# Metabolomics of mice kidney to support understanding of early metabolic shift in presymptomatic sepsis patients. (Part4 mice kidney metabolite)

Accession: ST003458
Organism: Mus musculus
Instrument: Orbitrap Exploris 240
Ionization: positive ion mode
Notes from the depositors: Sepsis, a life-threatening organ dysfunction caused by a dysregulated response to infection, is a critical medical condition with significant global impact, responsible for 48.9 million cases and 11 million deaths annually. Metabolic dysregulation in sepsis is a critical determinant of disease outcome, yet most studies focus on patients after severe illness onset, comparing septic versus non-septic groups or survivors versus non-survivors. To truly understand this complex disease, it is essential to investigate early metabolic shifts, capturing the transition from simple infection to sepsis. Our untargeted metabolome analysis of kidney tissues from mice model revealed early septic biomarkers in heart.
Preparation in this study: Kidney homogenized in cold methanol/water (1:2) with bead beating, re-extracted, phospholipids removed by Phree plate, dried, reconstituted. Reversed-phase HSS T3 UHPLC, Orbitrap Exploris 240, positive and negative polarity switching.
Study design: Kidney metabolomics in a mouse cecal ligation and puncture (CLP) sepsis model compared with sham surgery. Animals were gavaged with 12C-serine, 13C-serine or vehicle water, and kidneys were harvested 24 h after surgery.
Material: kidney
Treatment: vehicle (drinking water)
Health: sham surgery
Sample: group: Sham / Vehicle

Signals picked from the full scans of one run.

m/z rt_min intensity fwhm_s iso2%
312.153 6.24 4.6e5 3 -
719.905 6.24 4.0e5 3 -
548.648 6.24 3.9e5 3 -
486.050 6.24 3.6e5 3 -
754.424 6.24 2.5e5 3 -
314.208 6.25 2.3e6 3 -
580.807 6.25 1.7e6 3 -
657.976 6.25 1.1e6 3 -
387.297 6.25 1.1e6 3 -
658.177 6.25 9.3e5 3 -
324.156 6.25 8.9e5 3 -
657.776 6.25 6.2e5 3 -
822.218 6.25 5.9e5 3 -
602.315 6.25 5.4e5 3 -
777.064 6.25 4.9e5 3 -
332.182 6.25 4.5e5 5 -
821.967 6.25 4.2e5 3 -
658.377 6.25 4.2e5 3 -
548.481 6.25 3.5e5 3 -
496.724 6.25 3.3e5 3 -
785.081 6.25 2.9e5 3 -
781.703 6.25 2.8e5 3 -
600.278 6.25 2.7e5 3 -
785.751 6.25 2.7e5 3 -
348.213 6.25 2.6e5 4 -
239.137 6.26 1.6e6 3 -
274.176 6.26 1.5e6 3 -
363.243 6.26 1.3e6 3 -
523.293 6.26 1.2e6 3 -
296.158 6.26 1.0e6 3 -
185.128 6.26 9.0e5 3 -
604.831 6.26 8.9e5 2 -
681.353 6.26 8.9e5 3 -
607.273 6.26 8.8e5 3 -
515.794 6.26 8.5e5 3 -
787.431 6.26 7.5e5 3 -
454.570 6.26 6.5e5 3 -
530.294 6.26 5.8e5 3 -
317.111 6.26 4.7e5 3 -
391.219 6.26 3.5e5 3 -
366.166 6.26 3.1e5 3 -
654.376 6.26 2.7e5 3 -
104.071 6.26 2.6e5 2 -
553.280 6.27 1.3e6 3 -
508.272 6.27 1.2e6 3 -
761.905 6.27 5.4e5 3 -
209.138 6.27 5.4e5 3 -
829.416 6.27 5.1e5 3 -
557.244 6.27 4.5e5 3 -
520.586 6.27 4.0e5 3 -
624.300 6.27 3.1e5 3 -
281.113 6.29 1.8e6 3 -
805.907 6.29 8.9e5 3 -
362.218 6.29 6.5e5 3 -
657.285 6.29 4.6e5 3 -
715.730 6.29 2.7e5 2 -
729.382 6.29 2.5e5 3 -
275.160 6.30 1.7e6 3 -
329.218 6.30 1.2e6 3 -
316.187 6.30 1.0e6 3 -
403.219 6.30 1.0e6 3 -
570.805 6.30 6.7e5 3 -
690.990 6.30 6.7e5 3 -
577.292 6.30 6.3e5 3 -
625.003 6.30 6.0e5 3 -
560.665 6.30 4.9e5 3 -
532.293 6.30 4.5e5 3 -
575.825 6.30 4.3e5 2 -
483.955 6.30 3.9e5 3 -
555.314 6.30 3.4e5 3 -
683.868 6.30 3.2e5 3 -
780.942 6.31 2.4e6 3 -
500.585 6.31 1.9e6 3 -
606.323 6.31 1.8e6 3 -
750.374 6.31 1.0e6 3 -
495.756 6.31 9.5e5 3 -
690.589 6.31 8.9e5 3 -
690.789 6.31 8.6e5 3 -
863.234 6.31 7.2e5 3 -
862.984 6.31 7.0e5 3 -
358.208 6.31 6.6e5 3 -
673.796 6.31 6.1e5 3 -
293.150 6.31 5.9e5 3 -
482.274 6.31 5.4e5 3 -
225.123 6.31 5.3e5 3 -
648.682 6.31 5.0e5 3 -
371.193 6.31 4.6e5 3 -
862.733 6.31 3.8e5 3 -
528.291 6.31 3.7e5 3 -
527.355 6.31 3.6e5 3 -
227.175 6.31 3.3e5 5 -
575.659 6.31 2.5e5 3 -
483.316 6.32 2.8e6 3 -
490.910 6.32 2.2e6 3 -
441.788 6.32 2.1e6 3 -
735.862 6.32 1.8e6 3 -
302.208 6.32 1.2e6 3 -
743.456 6.32 8.9e5 3 -
832.438 6.32 8.6e5 3 -
467.562 6.32 7.8e5 3 -
